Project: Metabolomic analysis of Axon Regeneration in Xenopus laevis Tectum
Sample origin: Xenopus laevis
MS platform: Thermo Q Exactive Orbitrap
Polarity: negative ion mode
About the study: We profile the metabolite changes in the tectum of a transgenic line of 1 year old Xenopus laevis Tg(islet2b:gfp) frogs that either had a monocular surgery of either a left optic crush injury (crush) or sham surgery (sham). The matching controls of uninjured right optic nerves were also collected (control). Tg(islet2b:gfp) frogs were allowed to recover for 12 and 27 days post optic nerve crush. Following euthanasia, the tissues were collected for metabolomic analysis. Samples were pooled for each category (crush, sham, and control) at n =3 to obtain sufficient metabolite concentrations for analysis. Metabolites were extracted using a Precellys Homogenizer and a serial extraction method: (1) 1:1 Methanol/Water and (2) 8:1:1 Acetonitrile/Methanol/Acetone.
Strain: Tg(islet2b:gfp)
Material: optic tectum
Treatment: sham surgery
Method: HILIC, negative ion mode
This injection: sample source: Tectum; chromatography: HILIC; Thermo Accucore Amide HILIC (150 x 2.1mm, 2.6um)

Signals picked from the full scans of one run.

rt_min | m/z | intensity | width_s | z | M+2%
1.48 | 225.897 | 5.3e3 | 7 | - | -
1.49 | 224.827 | 2.8e5 | 5 | - | -
1.49 | 165.001 | 2.7e5 | 4 | 1 | -
1.49 | 107.993 | 2.3e5 | 3 | - | -
1.49 | 186.103 | 2.2e5 | 10 | - | -
1.49 | 255.822 | 2.1e5 | 12 | - | -
1.49 | 257.819 | 1.9e5 | 12 | - | -
1.49 | 219.097 | 1.5e5 | 5 | - | -
1.49 | 209.834 | 1.3e5 | 4 | - | -
1.49 | 139.001 | 1.1e5 | 5 | - | -
1.49 | 157.872 | 1.1e5 | 6 | - | -
1.49 | 93.007 | 8.0e4 | 8 | - | -
1.49 | 157.870 | 6.0e4 | 12 | - | -
1.49 | 91.002 | 5.8e4 | 6 | - | -
1.49 | 221.800 | 4.5e4 | 4 | - | -
1.49 | 277.131 | 4.1e4 | 10 | - | -
1.49 | 241.758 | 4.0e4 | 13 | - | -
1.49 | 232.109 | 3.9e4 | 9 | - | -
1.49 | 345.184 | 3.6e4 | 6 | 1 | -
1.49 | 158.846 | 3.4e4 | 5 | - | -
1.49 | 138.005 | 3.3e4 | 9 | - | -
1.49 | 263.115 | 3.2e4 | 12 | - | -
1.49 | 180.899 | 3.2e4 | 5 | - | -
1.49 | 249.100 | 3.1e4 | 10 | - | -
1.49 | 181.837 | 2.9e4 | 4 | - | -
1.49 | 144.991 | 2.8e4 | 10 | - | -
1.49 | 201.122 | 2.8e4 | 9 | - | -
1.49 | 82.953 | 2.8e4 | 6 | - | -
1.49 | 328.128 | 2.8e4 | 6 | 1 | -
1.49 | 484.265 | 2.3e4 | 12 | 1 | -
1.49 | 161.849 | 2.3e4 | 12 | - | -
1.49 | 256.050 | 2.2e4 | 6 | - | -
1.49 | 236.081 | 2.1e4 | 4 | - | -
1.49 | 172.082 | 2.1e4 | 13 | - | -
1.49 | 211.831 | 2.0e4 | 13 | - | -
1.49 | 408.180 | 2.0e4 | 5 | - | -
1.49 | 220.834 | 1.9e4 | 5 | - | -
1.49 | 595.326 | 1.9e4 | 12 | - | -
1.49 | 123.901 | 1.8e4 | 5 | - | -
1.49 | 178.815 | 1.7e4 | 10 | - | -
1.49 | 307.961 | 1.5e4 | 9 | - | -
1.49 | 215.868 | 1.4e4 | 13 | - | -
1.49 | 91.026 | 1.4e4 | 10 | - | -
1.49 | 102.956 | 1.2e4 | 14 | - | -
1.49 | 438.244 | 1.1e4 | 10 | - | -
1.49 | 90.993 | 1.1e4 | 5 | - | -
1.49 | 488.075 | 9.8e3 | 9 | - | -
1.49 | 125.899 | 9.7e3 | 12 | - | -
1.49 | 118.014 | 9.3e3 | 16 | - | -
1.49 | 91.009 | 7.5e3 | 9 | - | -
1.49 | 470.249 | 7.5e3 | 19 | - | -
1.49 | 261.144 | 7.0e3 | 10 | - | -
1.51 | 173.084 | 9.7e4 | 15 | 1 | -
1.51 | 197.802 | 7.6e4 | 4 | - | -
1.51 | 172.083 | 7.6e4 | 4 | - | -
1.51 | 259.817 | 6.5e4 | 12 | - | -
1.51 | 246.125 | 3.7e4 | 10 | - | -
1.51 | 381.161 | 3.4e4 | 10 | - | -
1.51 | 178.880 | 2.8e4 | 7 | - | -
1.51 | 172.093 | 2.3e4 | 6 | - | -
1.51 | 305.964 | 2.0e4 | 5 | - | -
1.51 | 222.080 | 2.0e4 | 7 | - | -
1.51 | 314.113 | 1.9e4 | 5 | - | -
1.51 | 133.991 | 1.7e4 | 9 | - | -
1.51 | 119.946 | 1.5e4 | 5 | - | -
1.51 | 253.827 | 1.4e4 | 13 | - | -
1.51 | 193.035 | 1.3e4 | 12 | - | -
1.51 | 256.822 | 1.2e4 | 13 | - | -
1.51 | 213.982 | 1.1e4 | 15 | - | -
1.51 | 177.012 | 8.6e3 | 12 | - | -
1.51 | 466.072 | 8.0e3 | 12 | - | -
1.51 | 267.953 | 6.4e3 | 14 | - | -
1.51 | 293.176 | 5.3e3 | 29 | - | -
1.53 | 82.971 | 2.1e5 | 5 | - | -
1.53 | 178.977 | 1.0e5 | 8 | - | -
1.53 | 68.994 | 6.2e4 | 15 | - | -
1.53 | 84.989 | 1.6e4 | 5 | - | -
1.53 | 789.472 | 1.3e4 | 8 | - | -
1.53 | 87.718 | 1.1e4 | 12 | - | -
1.53 | 121.003 | 1.1e4 | 15 | - | -
1.53 | 224.983 | 1.0e4 | 14 | - | -
1.53 | 177.865 | 9.1e3 | 8 | - | -
1.53 | 91.007 | 7.9e3 | 5 | - | -
1.53 | 148.952 | 5.3e3 | 24 | - | -
1.53 | 87.722 | 5.1e3 | 10 | - | -
1.58 | 165.000 | 1.9e5 | 7 | - | -
1.58 | 198.808 | 1.8e5 | 5 | 1 | -
1.58 | 139.001 | 9.1e4 | 5 | - | -
1.58 | 186.103 | 8.8e4 | 4 | - | -
1.58 | 195.806 | 6.4e4 | 4 | - | -
1.58 | 87.719 | 1.0e4 | 13 | - | -
1.58 | 87.717 | 8.1e3 | 16 | - | -
1.58 | 789.453 | 7.5e3 | 6 | - | -
1.60 | 160.841 | 1.9e5 | 4 | - | -
1.65 | 186.103 | 1.9e5 | 4 | - | -
1.65 | 189.858 | 1.1e5 | 5 | - | -
1.65 | 156.056 | 3.2e4 | 4 | - | -
1.72 | 164.835 | 2.7e5 | 3 | - | -
1.72 | 107.993 | 2.6e5 | 4 | - | -
1.72 | 169.833 | 3.3e4 | 3 | - | -
1.72 | 199.797 | 1.3e4 | 7 | - | -
1.72 | 264.935 | 1.3e4 | 7 | - | -
1.72 | 209.004 | 5.2e3 | 10 | - | -
1.74 | 190.928 | 2.1e5 | 4 | - | -
1.74 | 82.971 | 2.0e5 | 4 | - | -
1.74 | 156.056 | 1.8e5 | 4 | - | -
1.74 | 138.859 | 1.7e5 | 4 | - | -
1.74 | 220.814 | 1.7e5 | 4 | - | -
1.74 | 164.004 | 1.7e5 | 4 | - | -
1.74 | 218.817 | 1.6e5 | 4 | - | -
1.74 | 172.083 | 1.5e5 | 4 | - | -
1.74 | 197.803 | 1.5e5 | 4 | - | -
1.74 | 159.869 | 1.0e5 | 6 | - | -
1.74 | 195.806 | 1.0e5 | 4 | - | -
1.74 | 181.837 | 9.6e4 | 4 | - | -
1.74 | 160.843 | 9.5e4 | 4 | - | -
1.74 | 146.965 | 9.0e4 | 3 | - | -
1.74 | 180.899 | 8.6e4 | 4 | - | -
1.74 | 277.131 | 8.6e4 | 4 | - | -
1.74 | 116.928 | 8.1e4 | 3 | - | -
1.74 | 199.800 | 8.0e4 | 4 | - | -
1.74 | 203.844 | 8.0e4 | 4 | - | -
1.74 | 138.005 | 7.9e4 | 4 | - | -
1.74 | 133.991 | 7.7e4 | 3 | - | -
1.74 | 249.100 | 7.5e4 | 4 | - | -
1.74 | 314.113 | 7.3e4 | 4 | - | -
1.74 | 119.946 | 6.8e4 | 4 | - | -
1.74 | 129.975 | 6.8e4 | 3 | - | -
1.74 | 199.810 | 6.5e4 | 6 | - | -
1.74 | 197.802 | 6.5e4 | 6 | - | -
1.74 | 128.959 | 6.3e4 | 4 | - | -
1.74 | 180.973 | 6.2e4 | 3 | - | -
1.74 | 161.842 | 6.1e4 | 4 | - | -
1.74 | 167.836 | 6.0e4 | 3 | - | -
1.74 | 195.805 | 6.0e4 | 4 | - | -
1.74 | 163.847 | 5.8e4 | 3 | - | -
1.74 | 183.006 | 5.5e4 | 4 | - | -
1.74 | 177.844 | 5.5e4 | 4 | - | -
1.74 | 189.931 | 5.5e4 | 4 | - | -
1.74 | 256.822 | 5.4e4 | 4 | - | -
1.74 | 161.849 | 5.0e4 | 4 | - | -
1.74 | 383.158 | 5.0e4 | 4 | - | -
1.74 | 172.867 | 5.0e4 | 4 | - | -
1.74 | 248.961 | 4.7e4 | 4 | - | -
1.74 | 172.065 | 4.6e4 | 5 | - | -
1.74 | 82.953 | 4.5e4 | 4 | - | -
1.74 | 112.982 | 4.5e4 | 4 | - | -
1.74 | 179.842 | 4.0e4 | 4 | - | -
1.74 | 115.003 | 3.9e4 | 4 | - | -
1.74 | 346.214 | 3.7e4 | 8 | - | -
1.74 | 437.688 | 3.5e4 | 4 | - | -
1.74 | 382.164 | 3.2e4 | 10 | - | -
1.74 | 172.110 | 3.0e4 | 4 | - | -
1.74 | 211.831 | 2.9e4 | 4 | - | -
1.74 | 287.078 | 2.9e4 | 4 | - | -
1.74 | 194.988 | 2.8e4 | 25 | - | -
1.74 | 172.076 | 2.7e4 | 6 | - | -
1.74 | 118.004 | 2.7e4 | 4 | - | -
1.74 | 362.102 | 2.7e4 | 4 | - | -
1.74 | 159.859 | 2.6e4 | 5 | - | -
1.74 | 318.088 | 2.6e4 | 4 | - | -
1.74 | 197.882 | 2.6e4 | 7 | - | -
1.74 | 408.180 | 2.5e4 | 10 | - | -
1.74 | 197.816 | 2.0e4 | 10 | - | -
1.74 | 249.942 | 1.7e4 | 6 | - | -
1.74 | 108.935 | 1.7e4 | 5 | - | -
1.74 | 217.866 | 1.6e4 | 6 | - | -
1.74 | 104.953 | 1.3e4 | 3 | - | -
1.74 | 194.856 | 1.0e4 | 5 | - | -
1.74 | 112.988 | 8.1e3 | 9 | - | -
1.76 | 87.720 | 1.7e4 | 12 | - | -
1.79 | 157.870 | 1.3e5 | 10 | - | -
1.79 | 87.718 | 1.7e4 | 9 | - | -
1.79 | 87.717 | 1.4e4 | 10 | - | -
1.79 | 177.012 | 1.4e4 | 12 | - | -
1.79 | 112.987 | 1.2e4 | 10 | - | -
1.79 | 165.836 | 9.5e3 | 6 | - | -
1.81 | 172.091 | 2.4e5 | 6 | - | -
1.81 | 433.236 | 3.3e4 | 16 | - | -
1.83 | 391.190 | 2.6e5 | 6 | 1 | -
1.83 | 260.141 | 1.6e5 | 6 | 1 | -
1.83 | 87.721 | 2.3e4 | 6 | - | -
1.83 | 445.676 | 1.9e4 | 12 | - | -
1.83 | 636.370 | 1.5e4 | 10 | - | -
1.83 | 312.973 | 1.3e4 | 7 | - | -
1.83 | 87.719 | 1.3e4 | 7 | - | -
1.84 | 191.000 | 3.0e5 | 4 | - | -
1.84 | 218.817 | 2.7e5 | 4 | - | -
1.84 | 159.869 | 2.7e5 | 4 | - | -
1.84 | 214.880 | 2.6e5 | 6 | - | -
1.84 | 231.932 | 2.6e5 | 4 | - | -
1.84 | 158.846 | 2.4e5 | 4 | - | -
1.84 | 68.995 | 2.4e5 | 4 | - | -
1.84 | 111.019 | 2.3e5 | 3 | - | -
1.84 | 594.323 | 2.3e5 | 5 | 1 | -
1.84 | 220.814 | 2.1e5 | 4 | - | -
1.84 | 222.830 | 2.1e5 | 6 | - | -
1.84 | 180.899 | 2.1e5 | 4 | - | -
1.84 | 135.075 | 2.1e5 | 4 | - | -
1.84 | 181.837 | 2.0e5 | 4 | - | -
